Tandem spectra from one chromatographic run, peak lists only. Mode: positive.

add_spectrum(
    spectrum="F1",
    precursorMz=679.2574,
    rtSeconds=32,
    peakList={365.1349: 100, 337.1026: 65, 366.1393: 25, 338.1094: 14, 367.1397: 7, 388.4665: 5, 388.9378: 5, 253.9576: 5, 414.0818: 5, 423.2135: 5}
)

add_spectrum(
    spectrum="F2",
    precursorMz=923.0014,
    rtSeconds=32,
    peakList={923.0142: 100, 789.9951: 53, 677.9730: 25, 247.9315: 20, 565.9648: 14, 341.9327: 12, 321.9281: 12, 250.9079: 10, 790.9923: 8, 807.9922: 8}
)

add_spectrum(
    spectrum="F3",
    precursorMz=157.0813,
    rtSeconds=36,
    peakList={157.0842: 100, 125.0016: 17, 99.0459: 17, 139.0692: 12, 106.9947: 8, 97.0275: 8, 115.0738: 6, 154.0353: 6, 114.0236: 6, 100.0151: 5}
)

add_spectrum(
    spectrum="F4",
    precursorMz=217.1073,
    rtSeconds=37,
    peakList={217.1035: 100, 215.0222: 11, 105.0271: 6, 195.0186: 5, 174.0147: 4, 128.0084: 3, 183.0997: 3, 195.0478: 3, 209.0746: 3, 152.0838: 3}
)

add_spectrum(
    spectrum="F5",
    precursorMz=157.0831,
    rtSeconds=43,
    peakList={157.0841: 100, 125.0013: 10, 133.0551: 8, 144.9965: 8, 146.9818: 8, 136.9292: 8, 146.9659: 8, 132.9782: 7, 155.1056: 6, 113.9604: 6}
)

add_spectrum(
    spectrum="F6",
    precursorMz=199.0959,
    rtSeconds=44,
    peakList={199.0927: 100, 135.0836: 16, 181.0859: 14, 164.0675: 10, 168.0568: 9, 146.9586: 8, 189.0480: 8, 111.0742: 7, 180.0745: 7, 128.9540: 7}
)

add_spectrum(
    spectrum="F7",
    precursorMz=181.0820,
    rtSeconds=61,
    peakList={181.0811: 100, 159.9672: 19, 113.9681: 18, 163.0272: 12, 97.9660: 12, 115.9787: 11, 85.0643: 10, 139.0792: 10, 140.0412: 9, 165.0871: 9}
)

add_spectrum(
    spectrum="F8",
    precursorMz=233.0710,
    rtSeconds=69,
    peakList={105.0322: 100, 214.9950: 71, 220.0665: 45, 179.0037: 30, 193.0048: 30, 140.0408: 29, 153.0908: 28, 117.0043: 27, 215.1469: 27, 139.0489: 26}
)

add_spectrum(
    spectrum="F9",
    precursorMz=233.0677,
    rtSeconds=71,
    peakList={199.1003: 100, 105.0327: 91, 178.9996: 64, 118.9657: 53, 209.0650: 52, 190.9625: 48, 121.1045: 45, 169.0881: 45, 211.9414: 41, 215.0172: 41}
)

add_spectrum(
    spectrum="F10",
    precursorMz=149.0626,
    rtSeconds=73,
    peakList={149.0592: 100, 105.0335: 29, 132.0007: 4, 106.0343: 3, 126.0503: 3, 117.0001: 3, 147.0487: 2, 122.0177: 2, 123.0800: 2, 125.0134: 2}
)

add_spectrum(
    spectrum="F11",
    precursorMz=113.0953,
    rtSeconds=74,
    peakList={90.9474: 100, 98.0077: 100, 79.0549: 93, 108.9571: 85}
)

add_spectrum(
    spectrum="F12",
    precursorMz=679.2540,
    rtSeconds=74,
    peakList={365.1343: 100, 337.1068: 40, 366.1390: 16, 367.1400: 8, 338.1132: 7, 534.1327: 6, 513.7728: 5, 364.9995: 4}
)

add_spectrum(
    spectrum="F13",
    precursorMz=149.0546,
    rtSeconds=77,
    peakList={105.0335: 100, 108.0373: 22, 123.0313: 19, 107.0874: 14, 106.0212: 14, 84.9600: 12, 104.9969: 11, 121.0618: 9, 106.0398: 9, 103.0891: 8}
)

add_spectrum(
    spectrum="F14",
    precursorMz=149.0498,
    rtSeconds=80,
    peakList={105.0335: 100, 116.0292: 11, 106.0375: 11, 110.0312: 10, 80.9908: 9, 103.0403: 8, 121.9651: 8, 135.1046: 8, 96.9961: 8, 125.9614: 7}
)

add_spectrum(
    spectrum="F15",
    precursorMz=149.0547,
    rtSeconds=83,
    peakList={149.0587: 100, 105.0341: 14, 105.0159: 3, 97.0297: 3, 99.0017: 3, 139.0040: 3, 80.9944: 3, 93.0691: 2, 122.0146: 2, 128.0198: 2}
)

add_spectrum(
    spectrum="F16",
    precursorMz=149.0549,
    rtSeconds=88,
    peakList={149.0583: 100, 105.0339: 22, 122.0204: 5, 106.0391: 5, 135.1024: 3, 121.9715: 3, 77.0403: 2, 106.9890: 2, 130.0080: 2}
)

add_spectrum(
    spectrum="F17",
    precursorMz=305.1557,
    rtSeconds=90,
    peakList={305.1582: 100, 283.0193: 10, 234.0316: 8, 105.0343: 8, 207.0170: 7, 254.9245: 7, 202.0841: 7, 217.0306: 7, 89.0230: 7, 249.0733: 7}
)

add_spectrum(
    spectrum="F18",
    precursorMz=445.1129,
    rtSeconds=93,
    peakList={445.1097: 100, 265.1434: 35, 322.0925: 13, 139.0356: 13, 383.0703: 12, 422.6765: 10, 411.0158: 10, 194.9954: 10, 385.4432: 10, 267.0630: 9}
)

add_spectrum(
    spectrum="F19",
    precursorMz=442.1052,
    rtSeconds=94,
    peakList={291.0808: 100, 139.0380: 58, 292.0963: 30, 163.0743: 23, 233.0754: 23, 399.0773: 23, 376.0721: 22, 150.0675: 21, 405.0583: 21, 409.1519: 19}
)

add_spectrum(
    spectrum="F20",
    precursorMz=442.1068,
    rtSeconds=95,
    peakList={123.0419: 100, 291.0795: 86, 242.1449: 62, 293.0744: 58, 302.2504: 55, 161.0644: 54, 147.1093: 52, 346.9762: 51, 193.0347: 49, 235.0936: 49}
)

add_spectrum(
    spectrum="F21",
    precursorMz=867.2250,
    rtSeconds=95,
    peakList={445.1125: 100, 292.0902: 25, 291.0833: 19, 653.1644: 18, 479.0950: 18, 481.0728: 15, 447.1144: 13, 446.1151: 11, 107.9019: 10, 200.0836: 10}
)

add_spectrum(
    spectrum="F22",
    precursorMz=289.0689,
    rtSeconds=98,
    peakList={139.0396: 100, 123.0456: 68, 147.0441: 38, 119.0481: 26, 165.0524: 21, 179.0739: 21, 111.0432: 15, 207.0673: 11, 178.9887: 10, 213.9863: 10}
)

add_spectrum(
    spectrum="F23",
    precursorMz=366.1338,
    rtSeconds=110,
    peakList={366.1382: 100, 321.1211: 74, 271.0891: 15, 243.0160: 15, 337.8964: 14, 181.0626: 13, 154.9113: 13, 169.0659: 12, 201.0240: 12, 137.0620: 11}
)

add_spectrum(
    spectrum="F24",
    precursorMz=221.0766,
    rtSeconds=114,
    peakList={221.0780: 100, 105.0355: 15, 189.0397: 9, 176.0402: 9, 86.9519: 8, 207.1360: 8, 107.0402: 7, 132.9716: 7, 135.0382: 7, 204.0546: 7}
)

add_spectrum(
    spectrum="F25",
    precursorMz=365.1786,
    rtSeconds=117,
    peakList={365.1758: 100, 347.1746: 41, 167.0665: 33, 363.1554: 17, 264.0483: 15, 200.0547: 14, 194.9503: 13, 156.1100: 12, 321.0694: 12, 125.0381: 11}
)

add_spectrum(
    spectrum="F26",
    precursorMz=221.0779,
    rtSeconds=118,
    peakList={221.0757: 100, 105.0314: 23, 136.1129: 9, 133.0263: 8, 146.0124: 8, 125.0938: 8, 138.0555: 7, 152.9277: 6, 187.0927: 6, 176.0688: 6}
)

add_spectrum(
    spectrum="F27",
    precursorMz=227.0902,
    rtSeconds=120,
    peakList={227.0892: 100, 225.1056: 14, 215.0181: 13, 184.9856: 11, 137.0972: 10, 168.0565: 10, 191.1093: 10, 209.1140: 10, 81.0338: 9, 211.1347: 9}
)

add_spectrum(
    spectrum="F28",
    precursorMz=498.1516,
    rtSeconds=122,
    peakList={185.0807: 100, 498.1495: 86, 337.1057: 32, 227.0893: 28, 186.0898: 25, 281.0950: 22, 153.0534: 21, 471.1162: 16, 182.0558: 15, 317.1178: 15}
)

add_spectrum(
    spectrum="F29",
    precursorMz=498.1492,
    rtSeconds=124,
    peakList={185.0791: 100, 498.1484: 46, 317.1206: 22, 154.0628: 16, 153.0544: 15, 227.0905: 14, 133.0542: 14, 281.0987: 13, 209.0663: 11, 194.0543: 10}
)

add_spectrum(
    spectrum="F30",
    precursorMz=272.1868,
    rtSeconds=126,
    peakList={272.1878: 100, 123.1142: 13, 238.0776: 11, 146.9912: 11, 257.0621: 10, 250.9969: 9, 99.0415: 9, 257.0385: 8, 270.3365: 8, 155.1093: 8}
)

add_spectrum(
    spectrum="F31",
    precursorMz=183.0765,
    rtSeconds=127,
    peakList={183.0761: 100, 159.9672: 24, 123.1194: 7, 131.9691: 7, 161.0738: 7, 178.1139: 7, 113.9615: 6, 126.0445: 5, 161.0627: 5, 165.0895: 5}
)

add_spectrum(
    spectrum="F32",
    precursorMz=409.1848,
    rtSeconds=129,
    peakList={409.1902: 100, 391.1958: 12, 407.1823: 8, 149.0608: 6, 343.1126: 5, 309.0788: 4, 377.1060: 4, 407.0770: 4, 209.0715: 4, 365.1498: 4}
)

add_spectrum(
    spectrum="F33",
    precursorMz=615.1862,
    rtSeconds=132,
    peakList={337.1033: 100, 338.1086: 21, 301.0734: 10}
)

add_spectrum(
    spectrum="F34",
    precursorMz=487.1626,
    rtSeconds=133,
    peakList={301.0721: 100, 209.0774: 41, 302.0742: 12, 177.0550: 5, 210.0816: 4}
)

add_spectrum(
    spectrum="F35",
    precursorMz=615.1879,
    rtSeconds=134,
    peakList={337.1027: 100, 338.1052: 15, 301.0722: 11}
)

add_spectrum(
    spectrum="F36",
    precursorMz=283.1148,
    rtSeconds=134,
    peakList={283.1135: 100, 281.1364: 17, 189.1266: 9, 265.1280: 8, 273.0760: 8, 235.1294: 8, 261.0596: 8, 260.0320: 7, 263.2420: 7, 158.0067: 7}
)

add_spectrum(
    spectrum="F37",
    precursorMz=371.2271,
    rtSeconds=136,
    peakList={89.0584: 100, 133.0861: 76, 371.2239: 60, 221.1357: 16, 177.1101: 15, 256.0410: 14, 219.0685: 12, 291.6963: 11, 178.1156: 10, 99.0473: 10}
)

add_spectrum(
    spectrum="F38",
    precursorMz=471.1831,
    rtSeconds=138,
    peakList={471.1826: 100, 255.0331: 13, 102.0912: 11, 259.0872: 10, 469.1845: 10, 268.0788: 10, 290.1302: 9, 143.1072: 9, 411.0139: 8, 367.4090: 8}
)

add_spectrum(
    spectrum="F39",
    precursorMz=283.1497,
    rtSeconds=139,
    peakList={283.1504: 100, 265.1430: 16, 281.1342: 10, 281.0934: 7, 266.1463: 6, 105.0338: 6, 247.1071: 5, 192.0731: 4, 202.1039: 4, 101.0610: 4}
)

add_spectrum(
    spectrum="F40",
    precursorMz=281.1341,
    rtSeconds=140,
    peakList={281.1353: 100, 265.1416: 13, 209.0795: 6, 268.0786: 5, 244.0576: 4, 139.9965: 3, 251.1252: 3, 265.0985: 3, 133.1031: 3, 149.0626: 3}
)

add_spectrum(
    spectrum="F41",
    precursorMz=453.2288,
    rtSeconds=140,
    peakList={453.2262: 100, 435.2298: 25, 451.2099: 18, 451.1282: 13, 181.0540: 13, 267.1570: 9, 207.0331: 9, 391.1123: 9, 409.0662: 9, 95.0809: 9}
)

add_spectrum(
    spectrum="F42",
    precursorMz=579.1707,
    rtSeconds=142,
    peakList={579.1642: 100, 337.1069: 55, 267.1538: 28, 269.1411: 22, 237.0731: 21, 338.1074: 17, 181.0478: 15, 321.1309: 14, 249.1084: 11, 239.0585: 10}
)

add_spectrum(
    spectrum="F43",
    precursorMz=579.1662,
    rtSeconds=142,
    peakList={579.1647: 100, 337.1036: 28, 267.1567: 26, 338.1100: 17, 265.1429: 10, 365.1483: 10, 323.1603: 10, 267.1159: 9, 283.1664: 8, 560.1984: 7}
)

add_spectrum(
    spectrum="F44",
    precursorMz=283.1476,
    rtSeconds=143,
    peakList={265.1366: 100, 99.0428: 83, 149.0588: 69, 225.1075: 63, 247.1361: 63, 277.0750: 54, 266.1652: 50, 124.9687: 46, 203.9364: 46, 133.0875: 41}
)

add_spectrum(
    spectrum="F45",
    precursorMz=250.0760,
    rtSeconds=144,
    peakList={193.0648: 100, 223.0578: 42, 85.0257: 34, 98.9729: 28, 184.0521: 24, 233.1211: 23, 131.0867: 22, 206.0282: 20, 231.0126: 18, 226.7593: 17}
)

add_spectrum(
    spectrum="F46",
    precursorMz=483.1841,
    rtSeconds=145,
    peakList={483.1841: 100, 137.0613: 15, 315.1181: 11, 297.1099: 7, 285.1078: 6, 283.1520: 6, 265.0802: 5, 193.0651: 5, 221.0627: 5, 323.0099: 4}
)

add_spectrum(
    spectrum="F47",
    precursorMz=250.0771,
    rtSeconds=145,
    peakList={193.0657: 100, 107.0483: 48, 193.0008: 39, 237.0213: 37, 183.0736: 31, 210.1149: 31, 155.0571: 28, 185.1295: 26, 137.0318: 25, 177.0103: 25}
)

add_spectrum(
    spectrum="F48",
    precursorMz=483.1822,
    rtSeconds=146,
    peakList={483.1808: 100, 137.0590: 42, 315.1208: 21, 298.1133: 11, 194.0423: 9, 87.0436: 9, 253.0710: 9, 254.0856: 9, 337.0744: 8, 265.0848: 8}
)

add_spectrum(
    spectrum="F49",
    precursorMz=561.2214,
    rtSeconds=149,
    peakList={387.1326: 100, 249.0643: 34, 231.0538: 29, 388.1362: 16, 213.0425: 15, 389.1380: 5, 195.0307: 5, 405.1431: 4}
)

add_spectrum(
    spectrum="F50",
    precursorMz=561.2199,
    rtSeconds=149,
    peakList={387.1320: 100, 249.0647: 43, 231.0529: 30, 388.1345: 17, 213.0442: 13, 405.1375: 7, 195.0331: 7, 167.0711: 6, 387.0797: 5, 385.1674: 4}
)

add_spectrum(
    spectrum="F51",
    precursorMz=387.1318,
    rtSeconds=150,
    peakList={387.1336: 100, 249.0617: 59, 231.0525: 42, 213.0417: 22, 385.2307: 13, 247.0278: 10, 157.0195: 9, 251.0736: 7, 183.0119: 6, 232.0580: 6}
)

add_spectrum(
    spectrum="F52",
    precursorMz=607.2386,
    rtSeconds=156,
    peakList={605.2183: 100, 607.2344: 76, 365.1350: 15, 445.1822: 9, 295.1443: 5, 291.1138: 5, 337.0951: 5, 293.1351: 4}
)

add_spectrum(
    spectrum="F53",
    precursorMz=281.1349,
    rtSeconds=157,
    peakList={281.1353: 100, 265.1348: 7, 163.0745: 6, 203.0830: 6, 203.0433: 5, 158.0712: 4, 189.0976: 4, 259.2941: 4, 251.1595: 4, 233.0728: 4}
)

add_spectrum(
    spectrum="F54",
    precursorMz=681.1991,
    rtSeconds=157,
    peakList={365.1342: 100, 337.1045: 75, 681.1931: 35, 338.1077: 24, 519.1478: 12, 366.1356: 11, 383.2129: 9, 249.1118: 9, 381.1834: 6, 267.1532: 6}
)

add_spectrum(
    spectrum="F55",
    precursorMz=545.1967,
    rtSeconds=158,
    peakList={545.1981: 100, 337.1026: 90, 542.2670: 22, 283.1390: 20, 543.2607: 20, 145.0520: 13, 253.0137: 13, 500.1826: 13, 526.2393: 13, 163.0791: 12}
)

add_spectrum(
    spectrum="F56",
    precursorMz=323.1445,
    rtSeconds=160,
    peakList={323.1456: 100, 321.1287: 8, 321.1654: 6, 255.0920: 5, 181.0459: 5, 305.1470: 4, 202.1035: 4, 165.0911: 4, 248.9094: 3, 306.1888: 3}
)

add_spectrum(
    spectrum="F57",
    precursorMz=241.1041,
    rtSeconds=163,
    peakList={241.1029: 100, 207.1379: 17, 207.0962: 13, 125.0959: 11, 127.0793: 11, 143.1051: 10, 123.0904: 10, 95.0863: 9, 141.0919: 8, 203.0566: 8}
)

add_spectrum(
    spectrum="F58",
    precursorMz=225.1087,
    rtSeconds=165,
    peakList={225.1089: 100, 119.0812: 15, 127.1117: 12, 150.0575: 11, 163.0458: 10, 180.0916: 10, 125.0138: 10, 174.9931: 9, 193.0490: 8, 203.0666: 8}
)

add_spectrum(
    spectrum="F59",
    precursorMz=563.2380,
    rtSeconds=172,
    peakList={563.2353: 100, 319.1052: 88, 245.0701: 46, 337.1061: 29, 227.0602: 22, 301.0951: 20, 267.1555: 19, 263.0804: 15, 320.1151: 11, 181.0864: 8}
)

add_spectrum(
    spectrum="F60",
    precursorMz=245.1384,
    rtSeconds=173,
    peakList={245.1362: 100, 189.1121: 38, 227.1290: 29, 97.1029: 21, 125.0943: 15, 122.1046: 14, 183.0931: 13, 171.0963: 10, 198.1864: 10, 172.8769: 9}
)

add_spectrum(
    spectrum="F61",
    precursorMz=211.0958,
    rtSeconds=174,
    peakList={211.0979: 100, 149.0576: 20, 195.0634: 12, 105.0344: 11, 123.0444: 10, 147.0500: 9, 160.0525: 8, 192.0721: 8, 166.1219: 6, 85.0630: 6}
)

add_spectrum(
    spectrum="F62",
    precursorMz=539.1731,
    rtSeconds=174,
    peakList={539.1729: 100, 337.1057: 9, 338.1140: 8, 330.0942: 8, 537.2999: 8, 355.1665: 7, 181.0466: 6, 309.1692: 6, 151.0379: 6, 283.0835: 6}
)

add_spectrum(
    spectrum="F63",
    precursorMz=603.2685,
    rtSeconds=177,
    peakList={415.1638: 100, 263.0796: 45, 245.0692: 35, 416.1666: 21, 227.0585: 15, 433.1747: 5, 417.1685: 5}
)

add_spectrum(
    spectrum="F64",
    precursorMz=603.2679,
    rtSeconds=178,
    peakList={415.1636: 100, 263.0796: 37, 245.0688: 30, 416.1679: 22, 227.0583: 12, 433.1746: 6, 264.0848: 4}
)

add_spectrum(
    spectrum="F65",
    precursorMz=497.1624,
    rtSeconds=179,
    peakList={497.1620: 100, 307.1521: 13, 309.1631: 4, 357.1158: 4, 266.1461: 4, 343.1239: 4, 169.0488: 3, 308.1559: 3, 226.0786: 3, 495.2286: 3}
)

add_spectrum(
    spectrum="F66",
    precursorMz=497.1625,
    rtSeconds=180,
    peakList={497.1615: 100, 307.1480: 12, 151.0381: 9, 99.0463: 8, 181.0511: 8, 257.1264: 8, 495.2455: 7, 319.1830: 7, 293.0500: 6, 300.1723: 6}
)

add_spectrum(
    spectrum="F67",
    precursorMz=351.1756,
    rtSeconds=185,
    peakList={351.1792: 100, 349.1526: 26, 349.1995: 22, 305.1039: 13, 162.0540: 9, 227.0926: 9, 237.1110: 8, 282.0907: 8, 177.0876: 8, 101.0251: 8}
)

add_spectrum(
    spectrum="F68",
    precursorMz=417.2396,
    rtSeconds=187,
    peakList={149.0591: 100, 89.0602: 99, 133.0854: 57, 210.1127: 36, 166.0911: 33, 177.1147: 24, 102.0668: 24, 254.1378: 21, 105.0277: 20, 90.0608: 17}
)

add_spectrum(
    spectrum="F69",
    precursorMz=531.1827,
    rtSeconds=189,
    peakList={181.0492: 100, 531.1837: 84, 185.0808: 35, 182.0481: 31, 183.0569: 23, 323.1452: 21, 344.1056: 19, 233.0773: 17, 200.0641: 13, 140.0443: 10}
)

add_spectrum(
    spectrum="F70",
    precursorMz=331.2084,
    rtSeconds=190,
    peakList={331.2092: 100, 149.0594: 56, 329.1893: 17, 150.0598: 9, 105.0312: 6, 189.1237: 5, 151.0412: 5, 207.0991: 5, 150.0184: 4, 146.0898: 4}
)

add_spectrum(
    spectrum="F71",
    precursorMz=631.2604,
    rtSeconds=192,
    peakList={181.0494: 100, 343.1033: 38, 182.0531: 12, 271.1550: 12, 199.0519: 9, 289.1629: 8, 235.1348: 7, 253.1414: 7, 254.1509: 6, 290.1634: 6}
)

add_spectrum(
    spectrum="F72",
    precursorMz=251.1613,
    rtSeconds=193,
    peakList={251.1611: 100, 247.0780: 5, 229.0748: 4, 212.0864: 3, 127.0383: 3, 181.0816: 3, 217.0496: 3, 245.0521: 2, 200.0776: 2, 201.7606: 2}
)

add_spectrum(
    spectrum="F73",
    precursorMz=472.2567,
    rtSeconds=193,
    peakList={472.2569: 100, 166.0911: 10, 469.2778: 8, 133.0859: 8, 177.1204: 7, 210.1170: 7, 265.1381: 7, 89.0602: 6, 469.2373: 6, 461.7660: 6}
)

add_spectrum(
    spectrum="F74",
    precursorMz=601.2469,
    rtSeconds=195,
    peakList={151.0387: 100, 313.0880: 23, 181.0513: 22, 337.1061: 21, 169.0493: 18, 235.1296: 18, 254.1475: 15, 407.0680: 15, 289.1190: 15, 289.1672: 15}
)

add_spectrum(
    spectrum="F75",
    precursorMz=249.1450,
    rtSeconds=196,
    peakList={249.1449: 100, 187.0737: 11, 239.1652: 11, 186.0929: 10, 241.1135: 10, 246.1028: 10, 167.0671: 10, 226.0206: 9, 205.0828: 9, 207.0597: 9}
)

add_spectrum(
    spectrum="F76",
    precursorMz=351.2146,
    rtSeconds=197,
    peakList={351.2133: 100, 235.0910: 16, 293.1369: 12, 349.1670: 7, 349.1978: 7, 277.1014: 3, 333.2054: 3, 294.1337: 3, 211.0967: 2, 99.0457: 2}
)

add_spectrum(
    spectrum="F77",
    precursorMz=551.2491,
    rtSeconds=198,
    peakList={181.0490: 100, 133.0999: 96, 343.1044: 42, 182.0532: 38, 191.1429: 37, 337.1042: 30, 173.1305: 26, 338.1068: 17, 199.0554: 16, 339.1139: 14}
)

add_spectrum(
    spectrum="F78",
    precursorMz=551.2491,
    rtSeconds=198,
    peakList={181.0498: 100, 133.0998: 65, 338.1111: 47, 337.0947: 24, 549.2892: 21, 343.0930: 19, 321.1255: 14, 173.1281: 14, 337.1727: 13, 447.5386: 12}
)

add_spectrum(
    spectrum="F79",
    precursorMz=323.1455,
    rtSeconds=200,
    peakList={323.1467: 100, 321.1652: 13, 303.1656: 4, 178.0905: 3, 307.1922: 3, 278.1214: 3, 260.7996: 2, 168.1043: 2, 196.0957: 2, 307.1553: 2}
)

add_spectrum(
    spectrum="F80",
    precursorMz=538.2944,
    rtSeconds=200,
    peakList={538.2953: 100, 133.0852: 13, 177.1126: 10, 89.0619: 10, 535.3013: 10, 535.8185: 9, 536.2932: 8, 527.3239: 6, 337.1048: 6, 505.2509: 5}
)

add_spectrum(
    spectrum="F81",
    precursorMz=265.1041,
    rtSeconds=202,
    peakList={265.1060: 100, 205.0693: 15, 246.1061: 14, 259.0783: 13, 195.9689: 12, 157.0081: 11, 185.0350: 10, 212.0756: 10, 137.0983: 10, 203.0706: 9}
)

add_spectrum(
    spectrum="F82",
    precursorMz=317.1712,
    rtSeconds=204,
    peakList={149.0592: 100, 107.0485: 12, 150.0629: 12, 105.0343: 10, 123.0419: 5, 187.1133: 4}
)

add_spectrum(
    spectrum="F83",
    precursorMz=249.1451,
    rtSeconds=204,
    peakList={249.1457: 100, 93.0678: 6, 95.0126: 6, 232.0639: 5, 229.0934: 5, 239.0874: 4, 188.1358: 4, 205.0913: 3, 125.0617: 3, 215.0268: 3}
)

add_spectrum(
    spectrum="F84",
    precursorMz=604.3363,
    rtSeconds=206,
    peakList={604.3355: 100, 601.8618: 31, 337.1032: 18, 133.0844: 10, 115.0409: 9, 142.9467: 9, 419.2043: 9, 293.1733: 8, 601.2617: 7, 331.1221: 7}
)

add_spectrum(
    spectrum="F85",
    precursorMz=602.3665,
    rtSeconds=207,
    peakList={337.1058: 100, 133.0861: 71, 294.1140: 66, 430.0605: 65, 404.1402: 53, 351.1230: 52, 503.0152: 52, 558.0839: 49, 567.5572: 49, 89.0593: 44}
)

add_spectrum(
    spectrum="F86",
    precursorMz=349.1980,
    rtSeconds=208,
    peakList={349.1985: 100, 347.1811: 6, 333.2086: 5, 289.1384: 4, 331.1781: 4, 313.1617: 3, 347.1436: 3, 158.1237: 3, 277.2189: 2, 147.1206: 2}
)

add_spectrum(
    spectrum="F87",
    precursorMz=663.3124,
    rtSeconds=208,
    peakList={349.1960: 100, 337.1051: 31, 347.1821: 24, 352.2206: 18, 351.2113: 16, 350.1967: 14, 338.1048: 11, 254.2352: 10, 365.1342: 9, 517.1326: 9}
)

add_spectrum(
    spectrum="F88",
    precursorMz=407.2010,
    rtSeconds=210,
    peakList={407.2020: 100, 251.1214: 32, 405.1891: 23, 405.2250: 17, 288.2333: 11, 333.1240: 10, 293.1402: 9, 303.0326: 9, 172.9444: 8, 331.0774: 8}
)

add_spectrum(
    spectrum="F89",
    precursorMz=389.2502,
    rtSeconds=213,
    peakList={389.2506: 100, 369.1349: 10, 337.1009: 7, 373.1961: 6, 227.1264: 4, 370.1400: 4, 191.0640: 4, 387.1506: 4, 263.1118: 4, 305.0812: 4}
)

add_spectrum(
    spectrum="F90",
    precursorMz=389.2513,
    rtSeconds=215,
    peakList={389.2495: 100, 387.2427: 6, 227.1281: 5, 387.1967: 4, 252.9122: 4, 235.0974: 3, 217.0764: 3, 153.0968: 3, 85.0695: 2, 185.0629: 2}
)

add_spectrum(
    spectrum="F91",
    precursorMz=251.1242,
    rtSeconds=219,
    peakList={251.1271: 100, 209.1215: 12, 227.1993: 10, 169.0549: 8, 237.0678: 8, 84.0860: 7, 231.0830: 7, 239.1006: 6, 241.0990: 6, 131.0523: 6}
)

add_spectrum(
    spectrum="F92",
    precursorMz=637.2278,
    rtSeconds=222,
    peakList={637.2263: 100, 337.1046: 40, 315.1531: 22, 440.1441: 22, 163.0774: 18, 635.3738: 16, 634.3654: 15, 635.2884: 15, 351.1351: 14, 353.1535: 13}
)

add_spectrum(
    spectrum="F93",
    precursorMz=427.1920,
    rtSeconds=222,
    peakList={427.1908: 100, 425.2086: 36, 189.1214: 16, 332.7685: 13, 267.1220: 12, 153.0903: 11, 370.1216: 11, 161.0636: 10, 183.9891: 10, 278.1473: 10}
)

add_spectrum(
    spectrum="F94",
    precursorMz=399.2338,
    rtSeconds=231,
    peakList={399.2303: 100, 397.2168: 37, 337.1052: 22, 397.1834: 20, 381.2357: 16, 299.1654: 14, 397.6604: 14, 310.1487: 13, 173.1342: 11, 266.0911: 11}
)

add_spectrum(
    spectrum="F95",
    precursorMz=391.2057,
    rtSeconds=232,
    peakList={391.2049: 100, 389.1884: 8, 143.0044: 5, 149.0560: 5, 209.1223: 5, 192.0893: 5, 171.0682: 5, 275.2103: 5, 139.0379: 5, 83.0847: 4}
)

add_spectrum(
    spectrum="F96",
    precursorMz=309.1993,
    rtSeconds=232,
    peakList={307.1798: 100, 291.1924: 54, 189.1117: 53, 275.2033: 53, 125.0931: 47, 227.1591: 42, 273.1415: 40, 248.9929: 39, 83.0885: 33, 74.8748: 27}
)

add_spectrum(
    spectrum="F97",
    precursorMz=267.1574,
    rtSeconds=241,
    peakList={267.1557: 100, 153.1237: 6, 95.0889: 5, 169.0349: 4, 191.0645: 4, 151.1220: 4, 79.0559: 4, 203.1378: 3, 247.0831: 3, 211.0500: 3}
)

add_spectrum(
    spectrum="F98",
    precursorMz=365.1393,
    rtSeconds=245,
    peakList={365.1345: 100, 363.2142: 5, 363.1782: 3, 123.0380: 3, 293.2202: 3, 329.8557: 3, 277.2175: 2, 215.0295: 2, 249.0492: 2, 228.1019: 2}
)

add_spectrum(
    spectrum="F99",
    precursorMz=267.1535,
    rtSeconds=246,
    peakList={267.1555: 100, 135.0801: 6, 111.0955: 6, 121.0640: 6, 252.2342: 6, 112.0818: 5, 171.1025: 5, 123.1142: 5, 163.0742: 5, 242.9797: 5}
)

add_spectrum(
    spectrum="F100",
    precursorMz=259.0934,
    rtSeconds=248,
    peakList={259.0918: 100, 109.1065: 4, 203.1479: 3, 235.0775: 3, 237.0993: 3, 222.8922: 2, 237.0337: 2, 241.8519: 2, 146.0903: 2, 95.0850: 2}
)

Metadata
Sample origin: Homo sapiens
Mass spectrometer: maXis
This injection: material: feces
Dataset: Danone fermentation study
Tags: fecal, fermentation, fermented foods
Repository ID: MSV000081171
